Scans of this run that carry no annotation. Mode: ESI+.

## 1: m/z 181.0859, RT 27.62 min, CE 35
(139.1163,999)

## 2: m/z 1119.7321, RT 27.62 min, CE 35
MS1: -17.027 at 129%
(957.6300,999)
(929.5476,502)
(682.8896,823)
(659.3063,681)
(577.0833,740)

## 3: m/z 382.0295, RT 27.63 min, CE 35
(314.1038,999)
(313.3315,101)

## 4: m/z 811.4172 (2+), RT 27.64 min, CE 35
(1222.5056,102)
(1221.4423,46)
(1166.4087,69)
(1165.4727,197)
(1164.4119,97)
(1066.4937,86)
(1065.4204,50)
(802.1584,36)
(793.7076,131)
(788.4726,230)
(737.4695,318)
(736.7537,999)
(727.8564,44)
(722.9656,143)
(680.9932,127)
(680.2451,509)
(666.8889,52)
(666.2576,153)

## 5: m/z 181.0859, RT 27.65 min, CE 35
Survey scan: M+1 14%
(139.0999,999)

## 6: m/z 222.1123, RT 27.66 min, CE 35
(195.0791,17)
(186.9585,15)
(181.2039,12)
(166.0704,22)
(152.1539,999)
(137.0898,39)

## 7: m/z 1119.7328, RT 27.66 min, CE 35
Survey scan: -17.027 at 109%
(1101.3469,182)
(1061.3705,397)
(957.2987,767)
(816.6907,849)
(796.0789,159)
(794.3669,339)
(706.4919,616)
(665.1075,999)
(623.4708,181)
(592.2485,620)
(484.3100,101)

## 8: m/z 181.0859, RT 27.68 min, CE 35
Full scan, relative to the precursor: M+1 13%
(139.0393,999)

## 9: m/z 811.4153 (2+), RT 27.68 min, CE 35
(1222.5432,81)
(1221.4747,30)
(1166.4863,48)
(1165.4856,163)
(1164.4795,70)
(1066.4041,49)
(1065.3518,41)
(793.7193,82)
(789.0721,58)
(788.3502,159)
(737.9307,39)
(736.9351,999)
(728.0755,49)
(723.4131,32)
(722.7661,94)
(680.9946,117)
(680.2300,376)
(666.2409,104)

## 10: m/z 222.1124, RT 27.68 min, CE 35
(204.1566,23)
(166.1196,26)
(152.0498,999)
(137.0944,67)

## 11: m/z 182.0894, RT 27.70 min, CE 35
(140.0599,999)
(139.0844,300)

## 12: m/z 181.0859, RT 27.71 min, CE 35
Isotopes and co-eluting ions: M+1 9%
(139.0700,999)

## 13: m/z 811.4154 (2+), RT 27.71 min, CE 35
(1222.4905,57)
(1166.4854,46)
(1165.4788,158)
(1164.4749,75)
(1066.4182,60)
(1065.4912,40)
(995.4704,29)
(793.6464,95)
(789.1045,79)
(788.3034,156)
(737.9270,45)
(736.9329,999)
(728.5803,25)
(722.9839,133)
(680.9926,128)
(680.2581,398)
(666.9802,37)
(666.2291,108)

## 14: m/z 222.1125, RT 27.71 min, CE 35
(204.2121,50)
(195.0733,11)
(193.8991,10)
(187.0262,13)
(166.1356,17)
(152.1658,999)
(137.1206,68)

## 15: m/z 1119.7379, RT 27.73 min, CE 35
(1076.6189,33)
(957.3735,999)
(939.3484,27)
(921.6298,43)
(920.9888,104)
(903.2208,68)
(886.3792,51)
(819.5282,59)
(798.6942,123)
(795.3199,768)
(782.6718,69)
(777.3009,185)
(764.2963,53)
(734.2435,64)
(706.4742,20)
(579.0786,30)
(568.4515,105)
(444.3400,25)

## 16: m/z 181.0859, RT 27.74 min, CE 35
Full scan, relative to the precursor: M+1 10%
(139.0617,999)

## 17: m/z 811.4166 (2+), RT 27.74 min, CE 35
(1222.4700,81)
(1221.4508,39)
(1166.4705,53)
(1165.4749,200)
(1164.4089,70)
(1066.4985,64)
(1065.4814,40)
(793.9938,101)
(788.5589,212)
(737.4631,304)
(736.7653,999)
(728.1257,71)
(723.4146,44)
(722.7619,116)
(680.9200,175)
(680.1943,459)
(666.9845,39)
(666.1762,145)

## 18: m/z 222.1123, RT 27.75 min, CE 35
(204.1171,24)
(166.1903,20)
(163.1834,10)
(152.0208,999)
(137.1100,75)

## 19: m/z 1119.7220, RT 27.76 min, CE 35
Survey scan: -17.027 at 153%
(1083.1033,79)
(1075.5718,103)
(1018.1819,151)
(957.4880,999)
(956.7775,227)
(921.3484,150)
(837.0946,126)
(831.9369,69)
(819.0326,95)
(801.4262,83)
(795.2719,779)
(777.1488,52)
(706.2554,79)
(674.3778,31)
(644.2501,34)
(568.1908,32)
(519.1228,23)
(339.3195,36)

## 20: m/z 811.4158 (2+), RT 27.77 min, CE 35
(1222.4930,80)
(1166.5270,63)
(1165.5691,155)
(1164.5752,94)
(1066.3846,62)
(1065.4761,47)
(802.1193,61)
(794.1585,75)
(793.4700,65)
(788.5673,186)
(737.4603,290)
(736.7714,999)
(728.0588,69)
(722.9678,149)
(680.6178,461)
(679.9866,190)
(666.9406,47)
(666.2548,159)

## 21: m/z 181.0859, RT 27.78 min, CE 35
(139.0737,999)

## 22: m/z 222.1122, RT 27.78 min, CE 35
(204.1683,16)
(194.0775,14)
(152.0375,999)
(137.1001,54)
(107.9992,11)

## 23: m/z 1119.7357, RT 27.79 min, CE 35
(957.8872,25)
(957.2734,512)
(921.3562,118)
(903.4199,31)
(861.0714,42)
(837.3367,60)
(823.4515,45)
(819.2024,48)
(795.2864,999)
(777.3810,124)
(721.1276,52)
(711.6716,48)
(706.6448,35)
(705.9415,33)
(688.2983,278)
(674.2175,61)
(629.7875,62)
(510.2987,44)

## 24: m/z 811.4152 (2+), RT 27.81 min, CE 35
(1222.5327,75)
(1221.5326,42)
(1166.5322,62)
(1165.5563,156)
(1164.5170,102)
(1066.4824,57)
(1065.4561,55)
(793.6194,117)
(789.1412,49)
(788.3423,184)
(737.4742,297)
(736.7529,999)
(728.4634,63)
(722.8121,146)
(680.9589,135)
(680.2060,506)
(666.5323,141)
(665.8089,43)

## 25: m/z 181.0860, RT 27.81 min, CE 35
(139.0698,999)

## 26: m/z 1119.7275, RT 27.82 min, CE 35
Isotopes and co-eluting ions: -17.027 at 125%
(1101.5081,225)
(1083.3062,112)
(1058.9521,68)
(1028.6089,42)
(957.1949,999)
(921.3143,74)
(837.2495,171)
(836.4900,165)
(830.5385,87)
(795.2717,471)
(723.1224,56)
(674.3308,30)
(670.4085,73)

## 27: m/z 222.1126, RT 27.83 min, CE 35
(207.2070,13)
(204.2214,12)
(198.9344,12)
(181.0974,12)
(166.1609,36)
(152.1227,999)
(137.0132,75)

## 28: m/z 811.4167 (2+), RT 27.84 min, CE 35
(1222.5852,92)
(1166.4989,76)
(1165.4557,144)
(1164.5012,84)
(1066.4990,89)
(1065.5405,46)
(995.4917,37)
(802.1304,60)
(793.9614,89)
(793.3510,44)
(788.5460,220)
(737.4781,284)
(736.7612,999)
(722.8452,119)
(680.5363,480)
(679.9026,156)
(667.0541,51)
(666.2249,152)

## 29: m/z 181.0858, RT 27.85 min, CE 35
(139.0847,999)

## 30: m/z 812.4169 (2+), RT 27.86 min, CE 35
(1224.6495,57)
(1223.5692,67)
(1167.5068,134)
(1166.5258,138)
(1165.4961,96)
(1068.5393,49)
(1067.4794,62)
(1066.4800,49)
(794.5782,136)
(789.3372,230)
(737.9717,999)
(737.0682,575)
(723.8578,91)
(723.0304,68)
(681.4164,370)
(680.5823,333)
(667.4446,101)
(666.6800,75)

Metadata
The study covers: Solanum lycopersicum, Solanum peruvianum, Solanum pennellii, Solanum galapagense
Instrument: LTQ-FT (Thermo Fisher Scientific)
Sample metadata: tissue: fruit; organism: Solanum peruvianum; cultivar: LA0372
Project: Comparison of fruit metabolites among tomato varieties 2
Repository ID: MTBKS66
